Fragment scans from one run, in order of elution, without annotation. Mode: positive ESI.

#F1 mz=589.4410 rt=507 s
117.0936 46
309.3345 54
335.1870 42
411.3561 52
586.8864 64
587.3291 44
587.4088 96
587.4793 42
587.8687 57
589.4435 999

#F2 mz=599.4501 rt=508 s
227.1970 35
395.3651 24
423.3624 45
424.3778 28
596.3820 28
596.4174 35
596.4592 46
596.7157 29
597.4365 91
599.4499 999

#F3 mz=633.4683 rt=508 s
127.0396 32
164.0834 36
311.2943 67
629.9169 33
630.3948 69
631.1848 30
631.3527 62
631.4389 120
631.4883 31
633.4668 999

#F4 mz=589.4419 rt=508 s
227.1990 47
309.2738 43
310.3134 43
339.3230 51
427.3568 52
586.0433 44
586.4530 53
587.3928 52
587.4290 50
589.4419 999

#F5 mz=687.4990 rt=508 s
429.0812 35
445.1199 37
457.3113 41
483.3661 45
684.4390 82
684.5012 119
684.9684 44
685.4891 192
685.9505 51
687.5020 999

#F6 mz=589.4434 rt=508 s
93.0695 44
121.1003 43
339.3212 43
413.3777 70
467.2731 44
586.0507 59
586.4463 64
586.8932 47
587.4448 55
589.4431 999

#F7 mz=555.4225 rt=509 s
175.1237 28
175.1510 26
205.0894 26
225.8793 26
552.3694 92
552.4401 27
552.8553 33
553.3923 63
553.4351 72
555.4222 999

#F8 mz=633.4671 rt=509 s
183.2080 21
213.1446 24
235.1552 24
326.3322 24
507.3304 21
551.3653 32
630.4078 79
631.3672 42
631.4398 81
633.4695 999

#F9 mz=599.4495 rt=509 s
109.0989 19
117.0954 20
121.1007 19
173.1488 19
345.2127 23
408.2408 15
423.3680 29
596.9114 33
597.4118 47
599.4492 999

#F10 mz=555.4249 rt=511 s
125.0057 30
143.0752 25
166.1302 30
237.1110 25
311.2915 32
537.4401 29
553.3919 28
553.4641 29
553.8689 38
555.4219 999

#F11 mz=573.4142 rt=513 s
179.0701 111
317.1738 768
318.1742 259
319.1840 91
570.4531 102
571.0615 155
571.4108 557
571.4608 344
571.8730 85
573.4102 999

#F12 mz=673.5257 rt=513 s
89.0582 110
175.1349 86
187.1498 100
670.4142 112
670.4903 236
670.9265 124
671.4387 186
671.4996 206
671.9451 106
673.5254 999

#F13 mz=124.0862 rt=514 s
107.0604 29
124.0854 999

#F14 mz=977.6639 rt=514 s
199.1303 95
827.4935 62
973.6447 91
974.1288 70
974.6397 133
975.1351 97
975.5975 58
975.6518 93
975.7452 65
977.6771 999

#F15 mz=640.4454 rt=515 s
101.0635 105
383.3412 102
395.3663 92
488.3319 141
637.4076 233
637.5161 92
637.9161 120
638.4261 204
638.5236 102
640.4522 999

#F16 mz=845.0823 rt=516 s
311.2954 101
765.9586 102
841.5353 160
841.5948 116
842.1077 119
842.5666 166
842.6530 130
843.0418 107
843.5591 313
845.0776 999

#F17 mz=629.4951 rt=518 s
115.1132 118
161.1310 69
254.1724 65
411.3586 143
626.4363 76
626.4839 92
626.8940 77
627.4188 158
627.4940 210
629.4958 999

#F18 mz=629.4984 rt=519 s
115.1128 50
185.1391 51
243.1483 49
269.2057 60
491.3656 49
626.3978 55
626.8955 46
627.3860 73
627.4844 309
629.4973 999

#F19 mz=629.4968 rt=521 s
173.1560 118
211.0949 81
215.1611 76
282.1949 100
289.2279 80
626.4157 103
627.3116 81
627.4044 69
627.4767 378
629.4980 999

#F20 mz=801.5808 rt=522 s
87.0440 69
215.1445 58
309.2803 101
798.2177 69
798.5238 80
798.5567 76
798.8792 124
799.5281 163
799.8829 57
801.5698 999

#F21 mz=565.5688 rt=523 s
282.2786 999
283.2810 193
299.3051 283
309.3261 179
310.3075 957
311.3094 191
327.3351 203
562.5672 186
563.3613 205
565.5690 596

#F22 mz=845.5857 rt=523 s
200.1348 30
309.2744 42
645.4301 29
841.6066 38
842.5300 71
842.8511 29
843.5718 113
843.6468 52
844.0804 105
845.5911 999

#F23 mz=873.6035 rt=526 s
309.2809 81
705.5202 63
789.4949 85
823.5273 63
869.5778 210
870.0842 361
870.5631 64
871.6011 341
872.0798 73
873.6071 999

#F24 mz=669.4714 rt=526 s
135.0434 336
375.2464 327
475.6761 327
499.3526 327
665.9374 433
665.9911 345
666.4481 760
666.9479 362
667.4261 919
667.5088 999

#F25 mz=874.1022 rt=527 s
309.2775 132
383.9827 132
869.5687 130
870.0392 264
870.0850 235
870.6473 156
871.0825 257
871.6087 841
872.6005 814
874.1068 999

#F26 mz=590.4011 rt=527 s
217.0993 112
307.1897 194
310.3063 125
357.2526 125
587.4108 230
587.5530 999
587.8867 118
588.4144 311
588.5513 280
590.3994 625

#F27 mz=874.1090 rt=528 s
790.0180 57
790.5087 71
791.0278 122
817.8954 48
870.0685 109
870.5755 102
871.0942 80
871.5962 351
872.1168 62
874.1054 999

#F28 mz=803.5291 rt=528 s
233.1719 77
283.2710 63
307.2515 72
311.2887 64
601.3982 70
799.5426 122
799.8555 96
800.5841 72
801.5674 999
803.5339 456

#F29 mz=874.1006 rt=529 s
309.2803 97
319.2287 57
789.0020 50
870.0776 231
870.5675 184
871.0698 56
871.1281 49
871.6127 309
872.5987 230
874.1036 999

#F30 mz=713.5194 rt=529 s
117.0894 54
283.2654 51
307.2591 47
309.2800 41
710.4418 58
710.4746 64
711.4622 80
711.5254 68
711.5682 61
713.5189 999

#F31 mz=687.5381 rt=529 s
119.0843 43
175.1337 42
208.1457 50
227.1881 50
401.2267 50
684.4516 121
684.9636 60
685.4545 119
685.5201 282
687.5389 999

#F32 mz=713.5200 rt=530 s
117.0908 63
224.1717 69
283.2592 78
307.2579 104
695.3555 57
710.4581 77
710.9673 65
711.4715 165
711.5306 79
713.5193 999

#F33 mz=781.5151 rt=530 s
175.1390 103
217.1043 95
307.2673 130
309.2724 123
777.5146 114
778.5051 121
778.5638 118
779.5031 138
779.5494 253
781.5151 999

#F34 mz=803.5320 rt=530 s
108.0850 136
117.0903 186
175.1320 138
309.2770 224
799.5506 170
800.4803 136
800.5734 168
801.5793 791
802.0258 274
803.5374 999

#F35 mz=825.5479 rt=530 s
101.0567 101
137.1058 105
307.2635 137
309.2811 276
821.5703 146
822.0277 192
822.5460 230
823.5233 206
823.5836 182
825.5443 999

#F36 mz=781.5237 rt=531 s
215.1492 134
310.2809 190
583.8897 157
774.4872 124
778.5063 482
778.5562 265
779.5079 282
779.5539 314
780.0211 439
781.5134 999

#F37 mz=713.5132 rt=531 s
119.1092 56
166.1188 56
283.2742 77
307.2705 95
309.2772 88
710.4655 120
711.1068 61
711.2466 77
711.5085 126
713.5175 999

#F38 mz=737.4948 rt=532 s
262.2527 91
283.2652 104
307.2686 123
309.2818 192
310.2979 128
503.1029 120
562.5206 109
735.5013 230
735.9866 162
737.4908 999

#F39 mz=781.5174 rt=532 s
117.0888 92
215.1388 119
309.2781 241
310.2832 115
777.5394 120
778.5764 97
778.9991 108
779.5524 221
779.5807 188
781.5158 999

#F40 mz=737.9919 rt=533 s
262.2506 208
299.0555 120
307.2587 351
309.2780 255
734.5393 156
735.5119 133
735.5543 166
735.9883 187
736.4815 528
737.9973 999

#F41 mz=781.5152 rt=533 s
175.1337 119
233.1767 119
307.2741 98
309.2809 105
777.6008 85
778.0119 128
778.5093 122
779.0497 94
779.5090 137
781.5164 999

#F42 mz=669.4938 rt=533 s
283.2646 98
309.2824 190
331.2291 100
427.3012 100
666.4412 298
666.9477 180
667.1229 116
667.4385 195
667.5146 205
669.4963 999

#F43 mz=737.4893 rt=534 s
133.0842 61
262.2503 54
307.2594 65
309.2764 139
733.9981 81
734.9833 86
735.4706 71
735.5435 145
735.9740 80
737.4854 999

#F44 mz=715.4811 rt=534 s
125.0826 116
279.1515 82
307.2598 130
310.2832 121
380.7998 86
712.4760 105
713.0016 84
713.5159 999
713.9565 137
715.4733 785

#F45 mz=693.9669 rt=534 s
261.1326 435
264.2415 319
309.2775 625
397.3576 374
417.2826 387
691.4560 999
691.5123 700
691.9575 646
692.4659 517
693.9599 890

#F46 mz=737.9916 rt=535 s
262.2546 174
307.2669 291
309.2778 320
562.5155 167
724.5709 129
734.4794 193
735.4963 321
735.5878 117
735.9794 199
737.9938 999

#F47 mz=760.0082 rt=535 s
89.0595 153
233.1737 92
307.2687 209
309.2789 144
739.5160 122
757.0284 94
757.4689 88
757.5398 285
758.5010 273
760.0060 999

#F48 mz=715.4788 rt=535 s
152.1484 88
283.2639 125
308.2588 88
309.2729 229
361.2249 94
431.2796 88
711.5392 94
712.5430 109
713.5203 515
715.4767 999

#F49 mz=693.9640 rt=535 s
227.1997 219
232.1453 182
307.2576 413
309.2788 194
310.2719 198
323.0828 322
417.2834 301
690.4863 260
691.4804 603
693.9656 999

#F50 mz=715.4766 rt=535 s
177.1119 50
247.8220 51
283.2671 60
309.2801 82
310.2784 54
712.4903 91
712.5371 81
713.0014 53
713.5086 347
715.4801 999

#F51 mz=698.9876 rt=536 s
309.2823 240
417.2335 164
417.2816 192
695.5261 276
696.4992 284
696.5425 196
697.3081 184
697.3749 280
697.4464 643
698.9857 999

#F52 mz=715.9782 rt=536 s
89.0567 84
231.2045 91
283.2611 101
309.2821 154
712.5445 147
713.4570 201
713.5180 324
713.9516 143
714.0109 149
715.9814 999

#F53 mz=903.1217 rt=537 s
737.4891 146
892.1408 134
899.1020 134
899.5733 159
899.6865 178
900.1109 196
900.5515 119
900.6344 174
901.6064 382
903.1284 999

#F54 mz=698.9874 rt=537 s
99.0780 99
695.4784 164
695.5265 115
696.4020 95
696.4786 100
696.5516 97
696.7661 106
696.9274 106
697.4301 252
698.9880 999

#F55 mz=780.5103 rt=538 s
309.2794 404
347.2326 285
698.4868 205
755.2026 243
777.0177 333
777.5160 319
777.5539 333
778.5021 590
778.5699 309
780.5131 999

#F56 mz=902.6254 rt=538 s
109.0981 61
851.5535 58
899.6361 77
899.6860 102
900.0671 62
900.6072 94
900.6638 114
900.8771 54
901.1029 68
902.6241 999

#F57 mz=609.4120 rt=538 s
118.0920 80
206.1319 88
329.2346 88
335.1621 80
605.8867 167
607.3849 370
607.4317 211
607.4763 132
607.8857 107
609.4176 999

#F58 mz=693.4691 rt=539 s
134.0922 93
265.2537 69
307.2663 210
309.2760 204
655.7276 72
690.4870 67
691.4980 162
691.5466 97
691.9553 124
693.4630 999

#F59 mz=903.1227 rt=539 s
175.1340 76
310.2823 63
736.4803 67
815.5598 85
899.0836 84
899.6507 87
900.6110 113
901.0986 66
901.5388 64
903.1229 999

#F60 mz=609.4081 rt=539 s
109.9695 67
329.2310 151
330.2343 98
515.7867 118
606.0508 107
606.2550 77
606.4589 77
607.2560 79
607.4144 290
609.4060 999

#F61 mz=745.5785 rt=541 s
245.2386 53
262.2468 76
707.4863 57
724.5804 58
742.5598 60
743.2742 55
743.4848 140
743.5657 332
743.9894 80
745.5822 999

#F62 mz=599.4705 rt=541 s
215.1455 46
221.1563 45
301.2012 39
317.1689 160
411.3606 999
412.3667 225
413.3724 126
438.2858 39
596.9172 61
597.2841 51

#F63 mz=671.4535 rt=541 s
117.0919 145
309.2851 167
411.3453 97
501.0012 76
630.1461 74
641.1505 82
668.9016 87
669.4896 184
669.5434 152
671.4516 999

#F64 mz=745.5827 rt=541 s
283.2560 50
309.2835 61
658.9588 52
692.4954 61
742.1793 64
742.5249 67
743.0013 100
743.4962 175
743.5632 366
745.5783 999

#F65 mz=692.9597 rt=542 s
121.1003 203
123.0816 219
190.9027 401
242.2230 203
307.2611 203
689.4890 251
690.4687 310
690.5336 208
690.9830 289
692.9616 999

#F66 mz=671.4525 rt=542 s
117.0879 128
309.2776 148
311.2896 114
323.2530 114
401.2285 125
628.4189 111
635.4811 111
669.4534 139
669.4939 150
671.4475 999

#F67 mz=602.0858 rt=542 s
196.1390 56
245.0680 55
317.1719 74
411.3626 999
412.3663 379
413.3699 96
599.4090 56
599.7311 132
600.0628 70
600.4194 89

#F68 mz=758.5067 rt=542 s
87.0415 176
99.0752 156
309.2803 200
671.9580 152
754.5018 145
755.5126 560
756.0197 166
756.5070 149
757.0022 249
758.4985 999

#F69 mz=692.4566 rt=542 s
83.0869 206
149.0995 218
248.1949 193
307.2635 281
309.2707 332
689.4844 462
689.9429 285
690.4586 269
690.4966 235
692.4609 999

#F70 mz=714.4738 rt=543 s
177.1201 152
243.1856 217
309.2779 239
323.2585 165
326.8727 178
337.1619 156
711.5081 248
711.8021 152
712.4607 252
714.4748 999

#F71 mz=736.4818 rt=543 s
81.0718 182
175.1339 203
186.1296 185
309.2785 265
732.5050 210
732.9769 210
733.4776 143
734.4897 450
734.5716 147
736.4805 999

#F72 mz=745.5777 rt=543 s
265.2667 96
311.3101 106
621.0375 81
741.5576 81
742.4705 87
742.5001 123
743.4394 123
743.5175 227
743.9449 127
745.5764 999

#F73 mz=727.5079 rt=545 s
117.0891 123
262.2516 140
344.9776 102
474.3046 112
724.4933 197
724.9898 192
725.0523 126
725.2388 116
725.4909 228
727.5073 999

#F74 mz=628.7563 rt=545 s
151.0965 101
179.1081 143
189.1218 105
394.2620 154
437.2440 108
603.4078 147
625.9564 129
626.4321 248
626.9265 115
628.7618 999

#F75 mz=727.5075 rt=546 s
309.2792 256
695.4636 136
708.5866 149
723.5798 110
724.4995 266
724.9833 117
725.4907 164
725.5389 159
725.9890 136
727.5091 999

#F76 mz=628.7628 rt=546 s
190.9017 218
202.1462 105
254.1883 139
267.1832 109
319.1922 136
556.0818 126
624.9551 95
625.0334 156
625.4995 173
628.7612 999

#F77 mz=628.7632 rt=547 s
133.0898 200
190.8766 96
190.8990 209
261.1442 96
325.2185 113
607.6282 122
625.9415 209
626.4041 171
626.4710 171
628.7609 999

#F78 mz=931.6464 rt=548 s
215.1217 82
265.1005 89
768.5115 69
848.2550 82
927.6339 97
928.6161 87
928.6700 80
929.6580 172
930.0996 126
931.6445 999

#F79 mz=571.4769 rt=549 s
143.0930 63
159.1253 66
233.0794 73
282.0886 68
312.3036 80
391.1450 68
407.3402 80
411.3615 999
412.3655 324
453.7999 68

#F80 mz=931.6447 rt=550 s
175.1410 71
184.8884 79
385.1874 59
716.9359 58
849.0609 58
909.6318 71
929.6633 141
930.0400 64
930.0988 141
931.6478 999

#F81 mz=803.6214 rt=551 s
215.1367 93
233.1730 93
273.1859 116
799.5072 166
800.5524 192
801.0113 126
801.5477 325
801.6138 293
802.0600 164
803.6205 999

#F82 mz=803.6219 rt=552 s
117.0895 68
309.2774 72
311.2904 68
799.6225 155
800.0333 87
801.0603 80
801.5217 100
801.6003 299
802.0237 172
803.6209 999

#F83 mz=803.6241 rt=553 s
117.0941 92
365.4114 78
799.4669 95
800.5110 149
800.5752 83
801.5587 200
801.5967 292
801.9050 83
802.0458 83
803.6199 999

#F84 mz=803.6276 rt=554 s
137.1017 89
219.1122 66
264.1743 64
382.7653 66
483.3556 64
766.5380 64
800.5489 92
801.0319 64
801.5998 228
803.6235 999

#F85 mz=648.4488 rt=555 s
133.0843 85
211.0909 81
309.2758 87
445.2782 81
644.9420 139
645.4494 250
645.4800 263
646.4026 109
646.4579 194
648.4443 999

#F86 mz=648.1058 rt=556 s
214.1378 92
284.1175 109
302.2198 103
644.4525 103
644.6833 157
644.9325 169
645.1672 120
645.4823 269
645.9523 117
648.1082 999

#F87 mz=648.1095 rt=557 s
101.0593 136
174.0634 128
186.1235 132
257.1222 159
337.2275 163
644.4423 159
644.9490 292
645.4668 191
645.9340 148
648.1080 999

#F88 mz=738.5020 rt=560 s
195.0905 252
223.1331 179
305.1634 224
311.2914 211
485.2877 261
682.7587 224
706.2054 174
735.4988 527
736.4948 449
738.4941 999

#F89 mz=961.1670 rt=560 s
122.1102 136
597.1880 104
848.6353 101
884.8872 109
957.7160 115
958.2120 120
959.1390 128
959.1785 180
959.6465 164
961.1761 999

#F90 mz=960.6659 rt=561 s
331.2459 109
526.7148 121
621.3757 89
657.4305 89
661.4056 92
879.0698 104
884.0770 98
957.7118 112
958.6248 219
960.6615 999

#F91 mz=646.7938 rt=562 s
117.0881 999
137.1412 893
151.0782 680
264.1790 723
273.1800 680
297.1909 723
320.8889 723
361.2338 978
554.4028 787
634.6992 701

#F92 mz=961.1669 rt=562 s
124.0781 80
797.8554 77
858.6395 97
863.2147 80
957.6609 102
958.6475 77
958.7101 89
959.1192 80
959.6569 152
961.1692 999

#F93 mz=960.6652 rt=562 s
283.2666 81
598.4519 79
793.5584 77
874.5656 85
957.1542 104
957.5784 93
958.1317 102
958.1841 130
958.6754 106
960.6663 999

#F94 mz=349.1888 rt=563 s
97.1003 466
171.1201 433
197.1747 333
207.1011 633
209.0760 300
271.2086 317
347.1670 999

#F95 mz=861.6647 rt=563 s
233.1708 98
315.8772 123
406.2558 91
781.4993 105
803.2203 228
857.5479 121
858.5812 89
859.5739 130
859.6568 196
861.6603 999

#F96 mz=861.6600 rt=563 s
157.1222 80
166.1260 87
235.1596 80
236.1360 87
343.7531 87
527.3729 112
803.5701 129
830.6237 87
859.6454 267
861.6584 999

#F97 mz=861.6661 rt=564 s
143.1097 100
233.1706 77
803.2457 99
803.5463 97
858.5334 129
858.6232 152
859.0788 70
859.6105 74
859.6413 179
861.6688 999

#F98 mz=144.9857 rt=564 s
99.0600 53
114.9746 62
121.9653 999
122.9674 68
123.9627 45
131.9589 256
133.9587 33

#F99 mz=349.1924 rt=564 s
107.0872 714
111.0417 542
123.0815 771
137.0040 656
151.0972 656
161.1336 856
180.8549 628
311.1086 913
347.1718 771
347.2118 999

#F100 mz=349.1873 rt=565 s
113.0587 44
137.0135 46
173.1337 59
190.0860 46
207.0370 43
294.1450 50
306.1767 43
327.1047 41
347.1584 101
349.1862 999

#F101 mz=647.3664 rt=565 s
233.2282 307
248.1602 307
264.2720 393
319.0522 333
343.1914 546
361.2432 307
540.9298 419
644.9373 393
645.5040 529
647.3631 999

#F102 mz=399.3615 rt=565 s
143.9855 418
146.9993 399
173.0410 436
219.0435 472
232.9277 436
241.2008 490
327.8445 454
378.0015 581
382.3195 490
397.3742 999

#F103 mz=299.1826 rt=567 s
95.0843 59
101.0598 62
125.0984 77
138.0934 53
160.0694 80
215.0240 80
253.1729 96
253.1984 71
297.2344 56
299.1840 999

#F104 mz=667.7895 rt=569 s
175.1363 183
195.1572 126
244.1578 146
317.1794 126
389.2506 142
664.4316 134
665.3663 142
665.4537 337
665.6277 183
667.7938 999

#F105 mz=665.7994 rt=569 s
173.0804 491
199.1640 525
212.1031 593
508.9947 525
551.3286 999
585.3737 542
607.4065 542
663.3663 643
663.4449 626
663.5212 542

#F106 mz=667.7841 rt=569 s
175.1315 99
285.8453 143
312.2895 105
439.1917 77
664.4771 87
665.4424 79
665.4799 113
666.1421 153
666.2465 75
667.7862 999

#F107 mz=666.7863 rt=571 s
117.0997 646
177.1153 492
341.9293 477
439.2047 615
445.3077 477
601.9945 461
614.4189 523
648.5930 492
660.9618 492
663.4729 999

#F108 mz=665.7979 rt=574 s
175.1391 412
244.1587 462
607.3900 937
632.4081 662
644.6791 475
649.4018 437
662.3388 437
663.4339 899
663.4660 999
663.5187 874

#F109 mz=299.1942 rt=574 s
99.0450 727
161.0893 666
185.1695 878
186.0860 636
195.1232 696
247.2210 666
256.9722 666
265.1421 999
279.2377 666
282.0515 666

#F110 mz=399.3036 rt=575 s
115.9619 85
116.9752 108
148.9507 71
181.0903 69
212.1078 87
377.0085 69
378.0229 100
397.2942 182
397.3293 85
399.3076 999

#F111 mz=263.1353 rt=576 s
96.9221 57
117.9567 49
128.9998 72
204.8589 57
210.8720 46
238.8797 63
247.8773 57
249.8951 55
256.9076 52
261.1294 999

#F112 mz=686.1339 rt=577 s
190.9061 401
251.1550 222
569.3786 345
682.9692 253
683.3553 228
683.4833 999
683.5378 432
683.9855 623
684.4812 561
686.1307 598

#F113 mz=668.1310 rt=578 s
157.0973 57
175.1294 65
233.1714 62
552.3331 58
611.9081 58
664.6058 48
665.4449 51
666.3470 71
666.4471 105
668.1233 999

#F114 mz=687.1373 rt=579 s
331.0078 245
349.2037 251
579.3607 226
626.1715 233
660.2453 207
683.4879 459
683.9909 478
684.0721 333
684.4745 409
685.4343 999

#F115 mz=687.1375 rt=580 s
190.9004 103
403.2366 98
420.2227 98
683.4781 306
683.9801 415
684.4634 291
684.9944 160
685.4357 406
685.4885 113
687.1336 999

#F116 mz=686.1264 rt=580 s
228.1525 214
357.7936 251
626.4897 214
682.4693 371
683.4727 590
683.5470 251
683.9836 446
684.4909 239
684.5490 258
686.1298 999

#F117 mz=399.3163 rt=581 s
98.9848 482
153.0574 482
161.1273 535
199.9850 446
207.0958 714
211.9659 571
312.1663 517
333.2833 464
378.0024 999
397.3235 571

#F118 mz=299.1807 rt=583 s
82.9484 97
90.9796 114
125.0976 100
132.9884 76
137.0870 114
148.1210 94
185.9919 76
263.2426 73
272.2132 70
299.1800 999
